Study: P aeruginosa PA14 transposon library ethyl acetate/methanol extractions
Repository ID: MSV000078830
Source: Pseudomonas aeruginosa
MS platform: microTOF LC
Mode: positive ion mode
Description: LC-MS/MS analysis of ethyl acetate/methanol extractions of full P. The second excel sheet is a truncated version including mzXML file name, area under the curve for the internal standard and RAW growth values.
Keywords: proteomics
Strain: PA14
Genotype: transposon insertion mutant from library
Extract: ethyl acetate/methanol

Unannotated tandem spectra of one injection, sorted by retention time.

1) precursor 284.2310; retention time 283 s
146.064 13
147.072 7
159.072 5
172.077 5
174.057 4
175.067 27
184.079 14
185.087 8
186.062 100
187.063 5
188.077 15
200.078 12
202.092 12

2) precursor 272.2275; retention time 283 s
130.070 15
146.063 13
159.071 67
160.075 14
172.096 27
173.087 10
174.053 16
175.062 43
184.083 45
185.081 27
186.095 24
187.058 8
188.074 11
198.090 16
214.129 14
255.156 13
270.188 100
270.724 7

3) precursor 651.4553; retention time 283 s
83.052 6
97.068 16
101.065 7
107.092 9
109.107 9
111.120 7
112.049 6
129.062 7
135.119 17
136.126 7
153.055 14
153.133 100
154.132 31
167.077 7
171.071 10
171.142 97
172.150 14
173.146 8
189.152 9
195.069 6
207.154 7
213.082 8
231.092 6
239.093 11
245.126 6
257.117 7
275.121 11
310.186 6

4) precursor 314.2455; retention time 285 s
130.069 9
144.046 11
146.064 19
158.064 36
159.072 100
160.075 30
162.058 22
172.080 69
173.082 7
174.060 17
175.066 46
176.072 16
183.072 22
184.080 21
185.084 7
186.088 26
188.075 29
189.080 9
196.078 6
198.096 11
199.097 8
202.092 15
210.088 7
212.112 12
216.105 11
230.122 6
296.203 10
312.233 24

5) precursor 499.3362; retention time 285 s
165.065 28
169.052 18
173.079 21
183.106 58
184.104 18
184.186 15
211.138 42
272.191 16
288.193 18
329.163 62
330.154 17
331.174 19
353.234 100
354.264 17
357.186 30
413.258 17
449.660 22

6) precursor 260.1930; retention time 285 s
120.089 9
132.066 9
145.058 9
146.064 11
147.070 31
148.075 10
152.073 10
160.075 11
163.064 11
172.066 11
175.068 100
176.069 28
186.059 10
187.096 7
188.076 30
202.084 11
258.199 7

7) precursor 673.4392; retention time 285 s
129.058 7
135.123 7
168.043 6
169.052 12
211.138 29
212.137 6
232.149 6
239.115 5
286.184 5
288.204 6
315.113 100
316.116 14
333.122 24
335.080 6
356.246 9
357.193 13
381.268 73
382.261 17
391.157 14
393.088 7
419.279 6
443.155 7
503.247 52
504.259 7
523.640 6
527.324 29
528.332 13
559.216 10

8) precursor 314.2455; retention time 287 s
132.053 5
146.063 16
158.065 31
159.072 100
160.079 18
162.061 19
172.081 72
173.086 12
174.060 21
175.068 48
176.074 11
183.075 9
184.080 30
185.086 6
186.089 7
188.075 27
189.079 4
196.078 8
198.095 16
199.103 5
200.098 7
202.092 8
212.110 20
216.110 12
226.124 8
296.206 16
297.215 12
312.235 11

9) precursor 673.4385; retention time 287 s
142.026 8
169.052 22
187.061 10
209.112 7
211.136 21
264.122 8
279.112 8
281.128 7
296.147 10
297.113 8
315.108 100
316.119 8
317.094 11
333.110 8
357.190 14
358.198 10
376.225 11
381.264 92
382.271 37
383.268 12
399.191 7
403.021 10
419.749 12
439.326 7
485.026 7
503.241 28
527.314 21
528.303 21

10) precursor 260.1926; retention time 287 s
119.078 21
146.063 28
147.077 17
148.071 8
159.069 13
172.078 16
173.087 14
175.071 100
176.074 19
177.076 17
186.065 17
201.966 17
249.738 17
257.299 11
258.159 11

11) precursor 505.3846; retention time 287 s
69.076 6
83.087 7
93.073 9
95.094 6
97.068 15
98.069 8
107.092 19
111.119 8
115.078 7
129.095 6
135.123 56
136.126 16
145.142 6
153.132 100
154.134 24
171.141 51
172.141 18
291.286 7
415.165 7

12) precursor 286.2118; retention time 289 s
146.064 9
147.073 5
174.060 5
175.068 37
176.073 4
186.060 100
187.064 9
188.077 22
189.081 3
200.075 6
201.083 4
202.090 7

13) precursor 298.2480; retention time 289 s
145.050 8
158.057 5
159.072 87
160.078 10
168.078 8
172.083 65
173.087 11
174.065 8
183.077 4
184.080 100
185.088 49
186.096 29
187.120 4
196.077 4
197.060 4
198.092 7
199.101 4
201.107 4
205.113 4
210.095 14
211.105 8
216.101 4
217.246 7
224.120 4
250.716 6
254.200 5
262.726 5
296.213 27

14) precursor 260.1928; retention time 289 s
146.061 17
147.078 13
162.057 5
172.091 5
175.067 100
176.076 12
186.058 14
187.057 9
188.079 9
189.080 8
200.069 7
252.303 8

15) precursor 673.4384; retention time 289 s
71.066 10
83.058 10
104.998 10
110.986 7
111.053 7
155.146 9
161.141 6
211.139 13
229.081 6
239.096 11
286.282 7
311.141 9
315.109 92
316.125 11
317.106 7
324.228 7
333.121 15
357.188 9
358.191 7
373.166 6
379.137 12
381.265 100
382.271 7
475.111 7
503.251 31
521.586 7
527.326 26
595.247 7

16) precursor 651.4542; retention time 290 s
69.076 7
83.052 8
85.033 6
97.068 8
109.107 12
112.056 8
125.128 8
129.066 7
135.120 36
147.071 17
148.075 14
153.065 5
153.133 82
154.068 5
154.135 12
171.064 9
171.143 100
172.140 10
189.154 11
193.093 15
239.094 15
257.110 10
275.116 12
293.102 5
325.043 5
327.081 6
332.173 6
399.892 10

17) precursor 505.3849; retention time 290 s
85.039 5
93.073 18
95.088 7
101.071 7
107.092 8
109.107 10
111.123 8
135.121 29
138.141 9
153.131 100
154.136 12
171.143 53
177.111 6
179.144 7
200.060 8
278.208 6
310.175 8
371.149 8
436.246 6
446.153 6

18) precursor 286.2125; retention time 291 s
146.064 10
147.074 4
174.059 6
175.067 28
176.070 5
186.060 100
187.062 7
188.075 20
200.076 7
201.081 6
202.090 5

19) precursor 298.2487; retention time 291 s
84.084 4
130.069 7
143.076 4
145.099 4
159.073 87
160.078 10
168.084 8
170.065 3
172.080 52
173.087 8
178.045 4
181.910 3
183.072 4
184.080 100
185.085 74
186.092 32
187.098 5
196.080 7
197.092 5
198.095 12
200.111 6
210.093 14
211.101 8
212.110 5
225.066 4
238.092 3
270.186 5
296.207 18

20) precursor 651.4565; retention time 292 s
85.034 6
95.088 3
111.119 5
129.062 5
135.121 26
136.125 6
153.058 7
153.131 100
154.137 6
171.143 60
172.145 5
189.154 8
211.099 4
239.094 8
257.098 3
275.114 12
293.127 3

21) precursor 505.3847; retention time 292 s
51.895 4
69.068 3
85.027 3
97.068 9
107.086 12
109.113 4
111.118 18
129.131 4
135.122 8
136.133 3
153.131 100
154.136 10
161.150 5
171.141 36
173.146 4
298.224 5
377.141 4

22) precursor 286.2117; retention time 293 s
146.063 13
147.072 5
174.060 11
175.069 40
186.060 100
187.062 18
188.076 23
189.082 8
200.079 6
201.086 5
202.094 7

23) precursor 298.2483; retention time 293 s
130.077 3
156.100 3
158.066 3
159.073 79
160.079 17
167.075 3
168.089 9
170.065 6
172.081 81
173.087 9
174.059 3
183.076 6
184.080 100
185.085 58
186.096 28
187.090 4
194.065 3
197.091 4
198.096 9
199.105 4
200.104 4
210.094 8
211.100 6
212.110 4
226.119 5
281.118 4
296.204 28

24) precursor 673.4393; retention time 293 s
127.035 6
169.053 9
171.146 7
187.061 8
201.008 4
211.134 35
212.141 5
247.106 4
263.047 8
295.172 5
315.109 81
316.109 17
333.117 23
334.145 7
357.192 7
358.204 5
381.266 100
382.270 12
383.255 6
391.158 5
394.152 5
458.312 5
503.252 21
504.261 6
527.321 46
528.322 8
543.292 7
597.442 5

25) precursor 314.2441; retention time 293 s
145.058 8
146.061 14
147.072 7
158.064 10
159.073 44
160.079 16
162.063 9
169.094 5
172.079 18
173.085 12
174.060 38
175.067 100
176.073 19
183.081 6
184.079 16
186.086 17
188.076 46
189.084 15
198.095 11
200.110 9
202.092 14
215.138 9
240.142 7
260.067 6
263.129 6
296.213 7
298.213 8
312.231 59

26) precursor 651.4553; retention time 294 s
85.029 5
95.088 3
97.071 7
111.050 5
111.117 5
115.084 5
129.063 5
135.119 26
136.128 4
147.070 6
153.061 4
153.132 97
154.135 14
157.054 5
171.069 5
171.142 100
172.142 8
189.156 11
201.080 4
213.076 4
239.096 8
257.106 6
275.120 6
293.126 22
341.270 3

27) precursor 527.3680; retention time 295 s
183.099 7
185.018 8
187.062 7
188.048 6
211.135 100
212.135 12
228.147 7
230.173 8
256.105 10
260.171 10
268.179 6
269.119 8
278.059 7
281.129 8
300.238 8
305.133 14
316.244 10
329.173 8
342.251 9
357.193 96
358.209 16
359.220 7
366.364 14
381.262 82
381.973 7
382.258 25
383.257 7
525.340 8

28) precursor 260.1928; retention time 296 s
147.071 23
155.083 14
159.069 11
175.066 100
176.072 22
186.060 46
188.081 16
200.108 15
214.167 14
258.144 21

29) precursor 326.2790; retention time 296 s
71.001 11
102.971 10
146.035 18
158.114 16
159.068 39
160.079 30
166.173 14
172.081 70
173.079 12
173.146 11
175.072 18
183.073 12
184.081 32
185.088 24
186.092 21
187.076 15
190.029 13
198.094 44
199.100 19
202.104 14
210.100 22
226.139 10
227.137 11
252.132 12
253.120 12
294.035 19
310.220 21
324.236 100

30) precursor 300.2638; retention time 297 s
159.073 31
160.079 5
172.079 20
173.083 4
184.080 22
185.086 12
186.095 8
214.127 4
298.223 100
